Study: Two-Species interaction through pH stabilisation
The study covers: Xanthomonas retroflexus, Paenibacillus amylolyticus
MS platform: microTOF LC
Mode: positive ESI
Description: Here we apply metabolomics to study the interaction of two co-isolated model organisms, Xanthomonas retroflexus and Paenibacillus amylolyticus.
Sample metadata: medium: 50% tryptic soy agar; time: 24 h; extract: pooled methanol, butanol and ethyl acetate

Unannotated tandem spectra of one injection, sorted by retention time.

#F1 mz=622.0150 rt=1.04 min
558.0195 352
541.0032 114
540.0064 999
477.9870 328
475.9995 167
455.9874 176
415.9714 126
413.9745 181
393.9727 234
351.9584 168
331.9627 194
289.9421 132
287.9503 122

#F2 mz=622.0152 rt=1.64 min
558.0159 371
540.0040 999
477.9899 302
475.9872 296
455.9875 248
415.9716 189
413.9788 179
393.9714 427
331.9569 310
289.9429 221
269.9456 157

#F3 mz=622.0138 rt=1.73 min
558.0172 374
540.0063 999
477.9908 339
475.9910 289
457.9834 132
455.9866 234
415.9767 122
393.9730 215
353.9530 117
331.9536 109
329.9553 114
289.9499 95
269.9378 150

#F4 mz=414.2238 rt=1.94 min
245.1354 124
244.1342 999
227.1092 225
226.1242 47
183.1500 58
147.0829 255
130.0578 125

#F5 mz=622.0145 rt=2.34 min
558.0190 405
541.0040 121
540.0078 999
477.9880 340
475.9924 380
455.9908 221
415.9770 141
413.9794 187
393.9730 201
351.9606 148
331.9580 218
329.9607 96
289.9491 150
268.1387 102
245.9389 99
189.0925 112
136.0833 170
129.1096 113

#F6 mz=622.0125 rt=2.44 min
559.0182 124
558.0197 308
541.0087 111
540.0094 999
477.9900 383
475.9948 274
455.9901 201
415.9742 129
413.9799 141
393.9743 232
373.9680 115
351.9677 156
331.9576 175
329.9605 98
291.9435 111
289.9521 133
287.9521 103
269.9407 106

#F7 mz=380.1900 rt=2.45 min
376.1864 64
375.1823 250
358.1559 44
316.1854 68
315.1815 444
273.1425 135
272.1402 999
255.1152 171
227.1219 108
213.0927 152
212.1071 33
200.1552 77
183.1311 108
155.0886 37
147.0839 43
140.0916 32
130.0576 106
112.0941 40

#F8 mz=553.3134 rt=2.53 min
343.2035 30
310.2169 47
245.1346 80
244.1342 999
230.1183 33
227.1099 46
212.1498 30
211.1497 196
183.1539 140
147.0844 90

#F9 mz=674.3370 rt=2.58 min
504.2446 77
407.1946 58
268.1699 57
261.1289 90
245.1359 108
244.1346 999
233.1331 144
227.1080 43
147.0830 50

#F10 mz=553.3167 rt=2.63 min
310.2147 48
292.2062 32
245.1369 114
244.1351 999
227.1082 83
211.1498 212
183.1546 113
169.1407 40
147.0838 150

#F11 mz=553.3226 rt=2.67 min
343.2005 32
310.2150 53
245.1368 106
244.1350 999
227.1081 82
211.1500 179
183.1553 90
147.0840 85

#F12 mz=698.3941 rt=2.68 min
529.3082 70
528.3040 195
510.2941 57
482.2980 81
383.2320 136
319.1730 72
318.1690 430
313.1983 182
312.1962 999
294.1858 134
268.1698 203
218.1269 74
217.1240 535
215.1435 80
211.1498 392
199.1147 72
183.1552 320
171.1162 63

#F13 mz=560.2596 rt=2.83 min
392.1820 54
316.1702 76
298.1592 49
246.1219 122
245.1198 999
217.1372 77
169.1044 188
141.1100 131
120.0903 71

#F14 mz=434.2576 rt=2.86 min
369.2487 175
353.2221 242
315.2068 283
297.1942 215
270.1836 146
263.1443 213
256.1690 146
247.1165 433
245.1343 183
244.1339 999
227.1092 143
217.1390 215
216.1384 357
169.1101 252
147.0831 235
129.1100 423
120.0903 182
110.0814 152

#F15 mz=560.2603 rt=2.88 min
392.1790 51
316.1681 94
246.1227 129
245.1195 999
244.1310 100
226.1307 72
217.1396 103
188.0781 33
171.0857 59
169.1042 204
141.1095 114
120.0888 151

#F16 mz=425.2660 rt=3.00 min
312.1938 112
310.2154 91
215.1437 120
212.1558 145
211.1500 999
198.1374 53
197.1338 451
184.1582 42
183.1552 483
170.1414 56
169.1395 738
116.0797 174

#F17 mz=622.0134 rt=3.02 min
558.0185 356
541.0110 109
540.0085 999
477.9890 386
475.9920 233
455.9895 213
415.9771 148
413.9767 195
393.9749 235
351.9648 101
349.9699 126
331.9564 141
290.9292 102
289.9439 119
269.9446 114
244.1290 142
129.1110 115
120.0891 129

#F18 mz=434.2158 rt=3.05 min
382.1910 141
355.1622 138
337.1572 181
289.1644 175
264.1447 172
263.1437 999
251.1555 227
244.1318 160
235.1254 150
234.1367 129
226.1235 297
223.1616 131
207.1545 180
176.1243 200
166.0737 139
129.1104 575
120.0908 223
110.0806 763

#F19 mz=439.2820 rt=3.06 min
327.2148 145
326.2104 615
230.1625 130
229.1598 999
211.1497 115
195.1183 35
183.1557 177
98.0687 32

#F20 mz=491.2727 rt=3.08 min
246.1356 37
245.1334 173
235.1486 164
230.1627 115
229.1598 999
136.0839 309
120.0901 34

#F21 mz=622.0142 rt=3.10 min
558.0176 346
541.0135 158
540.0075 999
477.9886 347
475.9954 272
455.9893 172
415.9723 91
413.9754 160
393.9730 355
351.9636 154
331.9566 170
291.9418 87
289.9479 127
229.1542 118
211.1415 86
183.1520 124
171.0856 130
155.0895 119

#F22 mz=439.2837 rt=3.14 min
327.2137 109
326.2109 491
230.1617 109
229.1600 999
212.1518 34
211.1497 205
183.1553 198
126.0622 31
98.0692 35

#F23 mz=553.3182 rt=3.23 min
327.2108 225
326.2097 997
325.1925 35
230.1617 169
229.1593 999
228.1396 49
201.1389 41
200.1445 286
183.1207 58
155.1211 31

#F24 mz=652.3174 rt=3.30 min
539.2465 31
442.1978 62
374.2096 86
356.1995 30
280.1414 145
279.1389 999
261.1279 85
233.1332 120
212.1509 40
211.1489 237
183.1539 152
136.0838 110

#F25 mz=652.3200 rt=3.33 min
442.1987 88
374.2085 107
280.1404 146
279.1376 999
261.1274 85
233.1330 115
212.1504 38
211.1500 244
183.1546 110
136.0835 66

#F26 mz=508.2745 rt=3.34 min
399.2061 78
365.2199 192
338.2238 103
337.2259 487
261.1276 84
252.1394 161
249.1642 185
245.1384 104
244.1703 562
240.1750 126
233.1324 123
230.1635 285
229.1599 999
217.1385 260
183.1552 288
155.0901 244
136.0839 647
120.0898 156

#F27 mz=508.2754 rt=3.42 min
484.2843 114
365.2204 435
338.2293 138
337.2255 950
261.1267 159
252.1382 327
245.1444 157
244.1700 999
240.1736 279
233.1335 248
229.1581 167
226.1571 157
217.1388 592
183.1543 377
155.0890 558
147.1203 112
136.0840 532
120.0892 155

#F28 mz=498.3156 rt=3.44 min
390.1827 75
367.2354 89
339.2380 89
337.2296 37
269.1689 53
268.1690 577
250.1568 66
241.1785 62
240.1745 426
231.1734 64
229.1583 63
211.1421 44
185.1750 51
183.1539 91
156.0913 100
155.0884 999
127.0951 432

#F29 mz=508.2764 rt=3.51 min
484.2933 100
399.2029 114
365.2194 494
338.2271 151
337.2261 884
261.1292 240
252.1400 340
245.1376 176
244.1702 999
240.1763 211
233.1324 302
226.1582 121
217.1384 551
183.1539 382
155.0879 486
136.0833 480
127.0947 101
120.0894 125

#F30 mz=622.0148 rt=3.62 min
558.0163 407
540.0056 999
477.9895 427
475.9944 293
455.9883 242
415.9730 126
413.9797 216
393.9731 475
351.9615 151
331.9574 218
326.2094 623
290.9283 130
289.9466 169
274.9355 123
269.9437 126
263.1418 134
244.1639 122
229.1599 373

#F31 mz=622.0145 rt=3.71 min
558.0165 302
540.0073 999
477.9901 344
475.9915 225
455.9865 295
415.9726 109
413.9794 178
393.9723 341
351.9619 120
331.9572 180
326.2082 107
318.1807 161
287.9502 116
269.9402 148
263.1414 119
261.1619 113
189.0947 145
120.0892 121

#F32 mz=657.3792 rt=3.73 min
361.1976 181
360.1950 999
264.1461 96
263.1437 540
199.1501 110
171.1565 55

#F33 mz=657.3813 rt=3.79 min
361.1976 188
360.1951 999
264.1450 83
263.1435 486
199.1492 122
197.1351 36
171.1561 53

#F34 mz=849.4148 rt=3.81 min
685.3487 41
684.3475 141
656.3494 37
531.2818 40
530.7874 46
475.2121 52
474.2084 170
446.2165 72
363.1812 36
346.1577 40
342.1875 203
341.1847 999
278.1535 35
245.1315 61
244.1347 401
226.1252 46
147.0843 45
120.0887 50

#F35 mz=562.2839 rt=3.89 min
536.2886 180
389.2205 119
373.2257 157
326.1740 175
303.1823 126
264.1503 190
263.1447 999
245.1332 94
244.1375 91
227.1610 72
226.1599 318
217.1385 128
197.1342 85
181.1100 76
169.1416 161
136.0830 96
129.1114 137
120.0908 251

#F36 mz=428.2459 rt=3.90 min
398.2481 102
397.2453 634
395.2654 92
379.2362 92
369.2522 203
360.1912 101
299.1810 216
298.1797 999
296.2021 393
280.1702 259
263.1429 470
236.1451 94
200.1158 90
199.1150 672
198.1366 93
197.1337 445
171.1205 376
169.1394 428

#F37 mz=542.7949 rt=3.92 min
397.2448 59
361.1991 141
360.1952 455
331.1637 80
298.1804 113
297.2030 42
296.2009 179
264.1475 151
263.1429 999
230.1188 239
226.1589 46
217.1417 52
213.0987 50
199.1173 71
197.1344 207
169.1398 255
120.0898 53
119.0901 52

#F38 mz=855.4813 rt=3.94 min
497.3173 58
496.3137 253
478.3022 47
468.3183 77
459.2600 39
398.2480 68
397.2464 360
395.2637 40
369.2517 57
361.1974 207
360.1951 999
299.1826 39
298.1808 217
296.2022 72
264.1467 40
263.1439 245
199.1163 64
197.1342 62

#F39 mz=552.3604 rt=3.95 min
342.2397 41
324.2308 76
306.2217 41
230.1634 115
229.1603 999
212.1518 49
211.1502 402
184.1578 31
183.1552 259

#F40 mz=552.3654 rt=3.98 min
342.2408 42
324.2320 66
306.2228 38
230.1633 135
229.1609 999
212.1535 47
211.1504 401
184.1571 31
183.1551 209

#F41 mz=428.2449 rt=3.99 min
398.2490 139
397.2462 435
369.2505 158
299.1831 147
298.1799 999
297.2002 84
296.2013 348
280.1683 240
264.1494 122
263.1429 511
202.1156 98
199.1152 545
198.1373 74
197.1347 394
184.1412 83
171.1213 267
169.1408 261
120.0906 99

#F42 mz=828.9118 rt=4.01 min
673.3386 119
645.3438 59
531.2544 76
526.2686 120
436.2535 65
435.2053 59
434.2050 225
406.2111 93
395.2298 107
342.1875 157
341.1853 999
323.1758 103
296.1640 50
245.1364 76
244.1336 453
226.1248 186
209.0974 73
115.0946 59

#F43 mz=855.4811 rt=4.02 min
497.3168 72
496.3134 281
478.3015 59
468.3180 77
398.2465 75
397.2456 399
395.2603 63
369.2519 64
361.1958 215
360.1938 999
341.1862 62
298.1807 278
296.2004 96
264.1460 55
263.1439 260
244.1344 58
199.1148 110
197.1325 51

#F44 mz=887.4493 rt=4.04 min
772.4050 119
627.3491 130
481.2839 254
480.2816 999
408.1905 132
366.2244 125
365.2198 925
338.2285 135
337.2256 679
268.1693 89
263.1427 107
261.1281 206
252.1399 181
245.1313 109
233.1328 179
211.1488 137
183.1555 254
155.0898 150

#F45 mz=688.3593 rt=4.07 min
573.3163 85
556.2870 65
438.2090 92
437.2044 527
410.2292 108
409.2086 494
393.2237 75
339.1384 162
338.1376 719
263.1446 76
255.0998 125
254.1537 68
241.0884 91
197.1325 249
170.1411 66
169.1395 999
155.0869 224
116.0788 109

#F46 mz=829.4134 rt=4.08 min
673.3383 139
645.3439 70
531.2517 70
526.2670 109
436.2518 67
435.2047 58
434.2020 213
406.2074 125
395.2300 117
367.2366 62
342.1856 153
341.1839 999
323.1746 102
296.1656 58
245.1337 76
244.1333 441
226.1247 195
209.0970 88

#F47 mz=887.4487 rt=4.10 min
772.4058 145
627.3516 87
481.2874 223
480.2811 908
366.2236 153
365.2201 999
341.1848 100
337.2257 667
326.2001 121
263.1421 243
261.1267 131
252.1378 102
245.1307 131
233.1343 160
211.1490 89
183.1551 115
155.0887 205
136.0830 90

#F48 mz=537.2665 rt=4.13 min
389.1931 170
371.1924 103
326.1738 150
264.1465 199
263.1426 999
258.1498 159
254.1551 117
245.1328 250
240.1392 202
226.1584 561
217.1383 294
215.1259 93
213.1288 106
197.1337 131
169.1406 370
136.0817 271
129.1103 467
120.0888 197

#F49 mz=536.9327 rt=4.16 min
389.1914 191
371.1860 186
326.1747 135
264.1462 189
263.1429 999
258.1484 94
245.1322 221
241.1259 98
240.1387 128
226.1600 385
217.1383 240
213.1285 103
197.1345 108
195.1167 102
169.1391 289
136.0833 185
129.1111 326
120.0892 189

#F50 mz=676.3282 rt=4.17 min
389.2194 80
376.1692 140
373.2213 51
371.2071 51
326.1739 84
264.1469 167
263.1431 999
245.1318 122
229.1075 92
226.1598 304
217.1369 137
209.0965 73
201.1131 76
197.1345 56
181.1012 82
169.1407 97
129.1109 70
120.0899 102

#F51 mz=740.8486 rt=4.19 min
714.3879 69
389.2197 84
360.1967 58
326.1779 80
264.1465 182
263.1437 999
261.0976 115
245.1349 121
233.1001 207
226.1611 233
218.1430 61
217.1380 247
209.0972 72
185.0981 113
169.1394 51
167.0900 57
166.0915 51
129.1104 43

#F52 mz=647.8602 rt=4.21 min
542.2913 87
541.3036 142
524.2811 62
523.2863 117
440.2491 79
361.1987 197
360.1929 953
331.1603 64
296.2010 82
264.1457 217
263.1428 999
230.1189 82
229.1615 64
211.1497 94
197.1347 147
195.1186 137
183.1539 113
169.1385 69

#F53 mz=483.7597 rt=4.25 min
409.2101 259
395.2657 291
393.2490 150
381.2135 203
367.2722 80
361.1967 75
360.1948 433
310.1437 213
297.2037 105
296.2008 584
294.1836 128
292.1324 119
264.1422 141
263.1438 999
198.1375 85
197.1346 545
169.1402 547
140.0782 85

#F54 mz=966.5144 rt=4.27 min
509.2776 46
508.2772 163
480.2837 54
410.2141 32
409.2106 150
381.2139 53
361.1971 182
360.1955 999
310.1446 36
264.1454 33
263.1440 191
169.1399 44

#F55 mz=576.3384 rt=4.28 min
467.2744 163
410.2571 197
405.2312 330
404.7301 811
391.2349 352
390.7328 999
376.2281 196
356.7084 188
356.2036 309
342.7086 315
342.2071 590
331.2004 250
313.6982 217
240.1626 261
231.1743 244
211.1490 189
183.1559 406
155.0889 277

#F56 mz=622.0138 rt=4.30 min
558.0156 354
541.0103 135
540.0074 999
477.9901 351
475.9945 207
455.9870 163
415.9719 136
413.9783 181
411.9807 104
393.9723 347
351.9646 146
333.9532 89
331.9559 171
289.9442 185
274.9390 95
269.9424 148
263.1432 92
169.1409 98

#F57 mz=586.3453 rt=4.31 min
324.2280 62
306.2278 48
264.1477 169
263.1431 999
217.1367 47
211.1496 333
183.1533 203

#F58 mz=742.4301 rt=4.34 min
625.3688 165
512.2883 337
484.2908 424
442.3102 249
441.3077 999
399.2038 367
371.2091 206
370.2149 167
324.2307 624
302.1553 371
284.1445 283
231.1758 378
212.1505 150
211.1499 904
189.0923 209
183.1550 826
155.0886 458
127.0959 175

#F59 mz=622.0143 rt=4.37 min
558.0193 351
541.0091 133
540.0059 999
477.9903 483
475.9928 271
455.9871 192
415.9769 191
413.9769 140
393.9735 265
352.9505 81
351.9622 133
331.9577 192
329.9606 98
290.9299 90
289.9469 102
287.9491 112
269.9447 102
245.9426 87

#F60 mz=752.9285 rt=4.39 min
638.3511 48
409.2445 33
361.1979 202
360.1952 999
308.1987 44
264.1469 76
263.1437 566
211.1498 41
195.1191 30
183.1552 37
